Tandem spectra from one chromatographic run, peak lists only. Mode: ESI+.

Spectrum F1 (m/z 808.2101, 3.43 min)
strong (>30%): 614.183 808.212
medium (5-30%): 616.179
weak (<5%): 555.166

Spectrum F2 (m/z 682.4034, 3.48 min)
strong (>30%): 622.186 637.346 682.402
medium (5-30%): 59.065 428.014 608.256 622.061 622.236 637.318
weak (<5%): 581.291 597.207 614.167 614.191 620.205

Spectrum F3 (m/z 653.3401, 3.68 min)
strong (>30%): 369.183 597.221 653.335
medium (5-30%): 181.026 329.096 447.169 541.156 621.310
weak (<5%): 273.033 409.062 485.105 615.167

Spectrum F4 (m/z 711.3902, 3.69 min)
strong (>30%): 711.391
medium (5-30%): 59.064 369.183
weak (<5%): 219.175 447.167 517.362 571.172 616.176 617.179 622.182 651.205 651.366 653.337 653.368

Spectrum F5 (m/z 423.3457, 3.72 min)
strong (>30%): 423.344
medium (5-30%): 195.034 322.226 405.347
weak (<5%): 149.024 167.102 195.053 215.024 232.990 322.181 323.135 363.324 365.221 381.202

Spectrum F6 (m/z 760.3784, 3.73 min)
strong (>30%): 704.315 760.377
medium (5-30%): 163.109 184.072 371.051 372.066 486.134 507.969 566.438 640.172 648.243 700.129 700.269
weak (<5%): 656.132

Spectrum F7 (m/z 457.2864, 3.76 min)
strong (>30%): 345.162 401.225 457.288
medium (5-30%): 289.099 314.989 323.229 337.245 396.996
weak (<5%): 195.044 217.015 292.989 353.130 374.992 397.047

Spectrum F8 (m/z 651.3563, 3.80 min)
strong (>30%): 615.172 651.362
medium (5-30%): 195.034 557.159 595.293 633.176
weak (<5%): 542.148 547.253 556.166 591.164 591.284 592.127 600.136 633.018

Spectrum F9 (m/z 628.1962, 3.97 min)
strong (>30%): 355.071 371.102 628.196
medium (5-30%): 207.032 223.063 267.001 281.050 341.018 429.089 445.121 611.168
weak (<5%): 297.084 593.144 593.167

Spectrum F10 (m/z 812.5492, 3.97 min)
strong (>30%): 618.183 812.546
medium (5-30%): 616.180 617.182
weak (<5%): 184.074 559.170 627.537

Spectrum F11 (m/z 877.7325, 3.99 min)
strong (>30%): 877.726
medium (5-30%): 577.520 578.525 604.538
weak (<5%): 575.502 576.515 579.550 580.545 597.484 602.526 603.542 621.488 874.974

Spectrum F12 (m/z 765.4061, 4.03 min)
strong (>30%): 748.375
medium (5-30%): 542.205 571.179 765.398
weak (<5%): 294.090 378.184 486.142

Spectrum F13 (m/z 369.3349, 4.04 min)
strong (>30%): 57.076 85.067 135.118 147.120 156.997 195.036 214.171 229.204 351.248
medium (5-30%): 98.989 127.145 133.099 267.275 326.996

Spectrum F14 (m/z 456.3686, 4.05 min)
strong (>30%): 315.307 333.317 351.325 361.312 439.344 456.363
medium (5-30%): 57.073 151.075 317.314 335.331 351.349 379.314 415.282 421.321

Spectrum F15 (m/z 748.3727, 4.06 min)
strong (>30%): 748.373
medium (5-30%): 294.088 486.153
weak (<5%): 238.026 378.182 628.427 746.008

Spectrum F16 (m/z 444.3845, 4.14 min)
strong (>30%): 444.380
medium (5-30%): 166.083 203.107 427.348
weak (<5%): 59.061 151.078

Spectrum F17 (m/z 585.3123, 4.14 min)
strong (>30%): 195.037
medium (5-30%): 116.969 585.308
weak (<5%): 134.981 196.041 283.006 391.079 524.989

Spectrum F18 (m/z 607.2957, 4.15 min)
strong (>30%): 217.017 371.052 413.259 547.210
medium (5-30%): 301.137 413.097 413.280 487.084 546.986 547.248 563.055 589.052
weak (<5%): 219.022

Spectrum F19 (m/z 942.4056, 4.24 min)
strong (>30%): 195.036 942.405
medium (5-30%): 542.198 748.374
weak (<5%): 116.968 378.182 616.171 736.258 748.417 882.069

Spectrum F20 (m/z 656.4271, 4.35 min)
strong (>30%): 195.036 444.383 462.393 638.159 656.426
medium (5-30%): 116.969 427.355 521.140 583.260 591.376 615.181 639.313
weak (<5%): 309.049 594.187

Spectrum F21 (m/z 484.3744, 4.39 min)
strong (>30%): 484.373
medium (5-30%): 383.286 424.110 424.192
weak (<5%): 195.040 309.255 425.344 443.304 467.265

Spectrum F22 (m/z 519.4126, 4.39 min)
strong (>30%): 59.065 347.291 501.352
medium (5-30%): 84.081 116.971 177.066 195.030 256.973 330.938 436.275 459.179 459.277 484.348 502.396

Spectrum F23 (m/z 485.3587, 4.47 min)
strong (>30%): 232.994 427.009 467.354
medium (5-30%): 483.833

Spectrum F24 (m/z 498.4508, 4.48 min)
strong (>30%): 498.452
medium (5-30%): 85.033 372.977
weak (<5%): 195.041 344.937 378.287 378.307 438.302 438.320

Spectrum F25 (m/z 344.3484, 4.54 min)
strong (>30%): 344.349
medium (5-30%): 133.092 327.010 327.080 327.195
weak (<5%): 98.984 133.082 152.063 299.198

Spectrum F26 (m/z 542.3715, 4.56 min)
strong (>30%): 225.005 237.046 507.338 542.371
medium (5-30%): 195.038 212.970 223.001 482.249 525.331
weak (<5%): 235.022

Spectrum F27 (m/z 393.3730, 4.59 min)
strong (>30%): 109.102 149.024 393.372
medium (5-30%): 67.057 115.080 150.028 195.035 267.271 293.005 376.263
weak (<5%): 116.966 167.031 199.147 332.985

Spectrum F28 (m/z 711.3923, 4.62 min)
strong (>30%): 711.389
medium (5-30%): 59.065 369.368 531.368 614.125 616.164 651.148 651.193 651.290 655.150
weak (<5%): 147.113 249.070 517.270 651.159

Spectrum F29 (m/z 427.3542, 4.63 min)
strong (>30%): 179.000 427.355
medium (5-30%): 195.036 247.060

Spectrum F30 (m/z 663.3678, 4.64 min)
strong (>30%): 663.371
medium (5-30%): 59.065 605.342 622.301
weak (<5%): 195.034 261.029 551.337 603.162 605.325 661.317

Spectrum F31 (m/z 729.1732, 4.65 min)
strong (>30%): 673.113 729.174
medium (5-30%): 479.084 616.182 669.102
weak (<5%): 315.063 420.977

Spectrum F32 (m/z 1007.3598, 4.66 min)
strong (>30%): 1007.360
medium (5-30%): 895.234 951.298
weak (<5%): 463.059 479.089 619.004 813.033 951.264 951.371 1004.185

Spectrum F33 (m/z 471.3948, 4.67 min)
strong (>30%): 453.380 471.394
medium (5-30%): 187.086 270.241 271.245
weak (<5%): 188.094 205.099 289.249 411.090

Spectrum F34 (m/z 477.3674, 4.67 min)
strong (>30%): 335.179 417.158
medium (5-30%): 59.066 205.044 223.055 271.205 279.117 305.029 361.093 416.934
weak (<5%): 147.117 159.076 215.142 305.044

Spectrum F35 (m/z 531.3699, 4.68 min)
strong (>30%): 531.376
medium (5-30%): 59.064
weak (<5%): 59.071 162.077

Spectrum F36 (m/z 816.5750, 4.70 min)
strong (>30%): 195.037
medium (5-30%): 116.968 196.040 816.579

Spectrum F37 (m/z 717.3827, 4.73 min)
strong (>30%): 97.078 717.381
medium (5-30%): 433.152 453.126 509.180 615.190 616.174 616.198 621.318 659.256 681.271 699.254
weak (<5%): 184.074 493.079

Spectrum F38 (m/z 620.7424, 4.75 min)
strong (>30%): 509.187 565.251
medium (5-30%): 223.051 271.208 279.114 335.176 453.122 602.458
weak (<5%): 184.077 213.164 215.145 241.195 433.148 433.168

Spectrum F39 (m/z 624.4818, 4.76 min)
strong (>30%): 511.193 512.196 568.259
medium (5-30%): 223.053 224.056 225.058 280.118 281.122 336.182 337.185 455.130 456.133 510.192 567.257

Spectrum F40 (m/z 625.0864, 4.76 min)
strong (>30%): 223.052 509.181 512.195 565.247 568.260
medium (5-30%): 224.060 225.062 280.118 281.127 455.100 455.150 456.142 511.204 567.265

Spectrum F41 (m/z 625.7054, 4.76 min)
strong (>30%): 509.182 512.204 513.203 565.249 569.264
medium (5-30%): 223.052 224.056 225.065 277.053 279.118 456.144 509.207 511.205 568.251

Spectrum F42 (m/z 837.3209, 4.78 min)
strong (>30%): 643.293 837.323
medium (5-30%): 217.018
weak (<5%): 777.291

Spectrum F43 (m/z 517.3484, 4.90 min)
strong (>30%): 517.349
medium (5-30%): 431.316 434.251 473.013
weak (<5%): 84.080 101.102 280.179 390.999 429.324 456.944 457.069 473.368

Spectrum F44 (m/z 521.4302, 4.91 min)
strong (>30%): 417.161 521.432
medium (5-30%): 59.064 147.019 195.037 305.033
weak (<5%): 129.011 147.117 165.031 184.074 210.992 361.089 361.105 400.000

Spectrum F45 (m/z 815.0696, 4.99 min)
strong (>30%): 427.010 603.030 621.042 797.061
medium (5-30%): 324.907 445.030 815.068
weak (<5%): 195.033 340.904 445.058 500.924 799.689

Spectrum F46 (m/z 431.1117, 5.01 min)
strong (>30%): 195.036 237.083
medium (5-30%): 116.968 134.978

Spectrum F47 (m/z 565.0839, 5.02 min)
strong (>30%): 371.056
medium (5-30%): 195.036 329.007 565.084
weak (<5%): 116.969 268.949 310.998 353.044

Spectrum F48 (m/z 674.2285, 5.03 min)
strong (>30%): 614.183 616.178
medium (5-30%): 441.987 674.233
weak (<5%): 555.173 557.151 618.013 638.158

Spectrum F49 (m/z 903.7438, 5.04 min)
strong (>30%): 903.744
medium (5-30%): 603.534 604.539
weak (<5%): 601.510 601.530 602.521 605.549 606.549 623.503 770.512 886.568 886.797

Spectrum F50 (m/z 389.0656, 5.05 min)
strong (>30%): 116.968 195.036
medium (5-30%): 371.055 389.065
weak (<5%): 134.979 152.989

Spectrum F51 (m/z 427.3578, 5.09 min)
strong (>30%): 427.362
medium (5-30%): 151.079 165.092 177.091 189.086 203.106 213.129 217.123 233.017 324.908
weak (<5%): 149.094 191.109 232.986 259.169

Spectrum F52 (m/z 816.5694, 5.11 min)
strong (>30%): 816.574
medium (5-30%): 184.073 195.034
weak (<5%): 184.087 196.038 514.448 519.451 524.361 622.172 622.198 631.568 756.467 756.544 798.581

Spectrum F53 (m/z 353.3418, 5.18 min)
strong (>30%): 69.073 148.890 232.984 293.003 353.343
medium (5-30%): 59.064 146.874 195.036 250.994 270.145 285.284 293.073 294.108 311.014

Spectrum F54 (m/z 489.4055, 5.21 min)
strong (>30%): 59.063 489.406
medium (5-30%): 177.111 195.037 281.077 295.181 429.012 459.284 471.392
weak (<5%): 101.109 116.971 212.137 237.085 295.206

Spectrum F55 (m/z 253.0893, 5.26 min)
strong (>30%): 59.064 116.968 195.036
medium (5-30%): 134.979 253.090
weak (<5%): 88.938 114.951 152.988

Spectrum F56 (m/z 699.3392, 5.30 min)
strong (>30%): 639.164
medium (5-30%): 522.141 579.533 595.176 638.159 638.211 657.166
weak (<5%): 195.046 499.163

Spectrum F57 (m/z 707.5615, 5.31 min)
strong (>30%): 707.569
medium (5-30%): 524.506 648.498
weak (<5%): 184.074 396.330 494.487 500.498 647.256 648.535 705.333

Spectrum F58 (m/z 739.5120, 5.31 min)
strong (>30%): 739.516
medium (5-30%): 444.216 503.290 680.444
weak (<5%): 162.957 550.495 556.456 679.352 680.489 721.539

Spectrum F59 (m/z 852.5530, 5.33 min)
strong (>30%): 616.180 852.554
medium (5-30%): 184.074 575.506 834.606
weak (<5%): 614.160 614.192 669.482 723.566 765.428 835.519 849.596

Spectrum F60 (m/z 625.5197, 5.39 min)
strong (>30%): 195.036 625.520
medium (5-30%): 116.969 339.289
weak (<5%): 431.350

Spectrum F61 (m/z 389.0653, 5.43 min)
strong (>30%): 116.969 195.036
medium (5-30%): 134.979 371.054 389.063
weak (<5%): 152.989

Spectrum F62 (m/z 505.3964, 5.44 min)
strong (>30%): 167.069 487.382 505.396
medium (5-30%): 59.063 135.085 165.094 166.086 189.088 195.034 209.081 422.190 433.361 445.363
weak (<5%): 275.235

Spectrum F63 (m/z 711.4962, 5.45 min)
strong (>30%): 528.474 652.466
medium (5-30%): 184.073
weak (<5%): 146.983 488.485 709.321

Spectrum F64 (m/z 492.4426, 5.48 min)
strong (>30%): 429.372 429.385 492.444
medium (5-30%): 195.036 201.129 298.211 390.965 447.353
weak (<5%): 163.108 165.090

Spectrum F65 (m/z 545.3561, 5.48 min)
strong (>30%): 527.344 545.350
medium (5-30%): 499.301 509.328
weak (<5%): 98.979 165.090 467.320 485.328 485.343 510.333

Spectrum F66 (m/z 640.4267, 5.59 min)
strong (>30%): 195.035 640.426
medium (5-30%): 116.967 165.090 429.373 446.389 623.324
weak (<5%): 428.359 599.156 610.174 622.193 622.496 623.356 623.416

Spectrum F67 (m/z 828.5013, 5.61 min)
strong (>30%): 184.072 634.182 810.591
medium (5-30%): 547.471 572.188 598.161 600.302 632.165 633.177 644.463 645.476 768.478 768.510 769.464

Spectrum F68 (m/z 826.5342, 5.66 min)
strong (>30%): 826.537
medium (5-30%): 184.073 632.172 643.466 767.463 808.588
weak (<5%): 146.983 513.238 614.163 616.172 621.491 767.502 808.512 823.962

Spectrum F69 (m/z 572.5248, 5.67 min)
strong (>30%): 429.374 554.512 572.526
medium (5-30%): 165.091 264.274 282.280 300.294 447.384 526.430 536.497 554.419
weak (<5%): 265.253 272.260 518.499

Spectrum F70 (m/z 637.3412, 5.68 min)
strong (>30%): 637.343
medium (5-30%): 229.099 297.127 311.161 323.176 353.188 431.181 618.995 619.021
weak (<5%): 229.117 267.150 353.197 441.981 581.242

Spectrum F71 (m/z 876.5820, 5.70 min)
strong (>30%): 693.486 817.476
medium (5-30%): 577.520
weak (<5%): 575.505 603.533 671.504

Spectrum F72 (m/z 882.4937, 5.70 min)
strong (>30%): 882.494
medium (5-30%): 446.160 664.331 693.485
weak (<5%): 317.144 547.483 556.501 627.286 688.485 693.509 817.492 822.337 822.524 876.549

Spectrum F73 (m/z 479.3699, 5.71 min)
strong (>30%): 125.064 127.079 155.069 363.323 391.365 419.363 433.376 461.362
medium (5-30%): 153.053 173.080 195.034 307.299 419.346 433.353

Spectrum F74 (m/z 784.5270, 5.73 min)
strong (>30%): 184.073 219.175 784.522
medium (5-30%): 599.505
weak (<5%): 185.076 186.080 726.557 728.458 782.084 782.123

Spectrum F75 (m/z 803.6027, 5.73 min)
strong (>30%): 803.604
medium (5-30%): 184.074 219.174 220.178
weak (<5%): 221.181 619.472 620.474 744.470 785.592 786.533 801.049

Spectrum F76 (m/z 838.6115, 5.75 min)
strong (>30%): 184.073 780.554
medium (5-30%): 653.548 830.569
weak (<5%): 502.327 655.535 778.525

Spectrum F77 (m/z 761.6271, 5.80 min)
strong (>30%): 184.073 703.576
medium (5-30%): 542.492 666.481 761.626
weak (<5%): 725.574

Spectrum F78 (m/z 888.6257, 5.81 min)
strong (>30%): 628.540 830.571
medium (5-30%): 184.072 888.630
weak (<5%): 341.307 627.536 828.548

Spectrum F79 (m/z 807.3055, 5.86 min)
strong (>30%): 184.074
medium (5-30%): 185.077 805.018
weak (<5%): 125.000

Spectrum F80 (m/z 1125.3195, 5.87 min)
strong (>30%): 627.539 1125.333
medium (5-30%): 341.309 1121.767
weak (<5%): 184.070 203.181 774.046 785.451 844.503 1121.739

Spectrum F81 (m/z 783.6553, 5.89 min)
strong (>30%): 184.074 185.076
medium (5-30%): 125.000 781.091
weak (<5%): 86.098 521.342

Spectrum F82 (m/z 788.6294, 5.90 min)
strong (>30%): 788.628
medium (5-30%): 184.073 647.506
weak (<5%): 125.001 185.077 361.273 599.501 600.504 603.537 605.514 729.505 770.615 783.574 786.112

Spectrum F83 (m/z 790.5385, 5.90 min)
strong (>30%): 790.541
medium (5-30%): 184.073 605.550 607.473 649.514 731.462
weak (<5%): 146.982 185.075 416.287 601.507 648.519 731.512 732.543 788.040

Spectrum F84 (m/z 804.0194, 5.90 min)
strong (>30%): 184.073 745.562 783.591 784.566
medium (5-30%): 649.535 744.570 745.516 745.602 782.563 782.584 783.547 783.569
weak (<5%): 86.101 185.074

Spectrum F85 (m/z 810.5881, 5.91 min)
strong (>30%): 616.175 810.594
medium (5-30%): 184.074 625.523 808.588
weak (<5%): 185.074 186.076 557.159 627.531 669.488 751.531 808.040

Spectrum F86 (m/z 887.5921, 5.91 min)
strong (>30%): 627.536
medium (5-30%): 341.305

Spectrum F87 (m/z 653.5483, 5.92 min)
strong (>30%): 653.551
medium (5-30%): 331.132 387.194 638.486
weak (<5%): 95.085 131.087 371.188

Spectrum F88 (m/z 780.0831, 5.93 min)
strong (>30%): 184.074 574.487 596.478
medium (5-30%): 595.478 596.523 660.012 720.467
weak (<5%): 125.000

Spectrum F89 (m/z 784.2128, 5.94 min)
strong (>30%): 184.073
medium (5-30%): 125.000 185.076 616.177 781.092
weak (<5%): 86.098 186.078 521.361 763.563 778.538 782.565

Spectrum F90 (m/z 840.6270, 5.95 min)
strong (>30%): 782.573 840.621
medium (5-30%): 184.073
weak (<5%): 655.570

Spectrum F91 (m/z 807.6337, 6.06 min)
strong (>30%): 184.074 185.076
medium (5-30%): 125.000 805.016
weak (<5%): 86.098

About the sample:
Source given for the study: Homo sapiens/Rattus norvegicus
Sample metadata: method: QTOF positive mode
Data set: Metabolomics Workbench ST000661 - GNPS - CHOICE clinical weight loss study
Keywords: Metabolomics Workbench, ST000661, MS analysis
MassIVE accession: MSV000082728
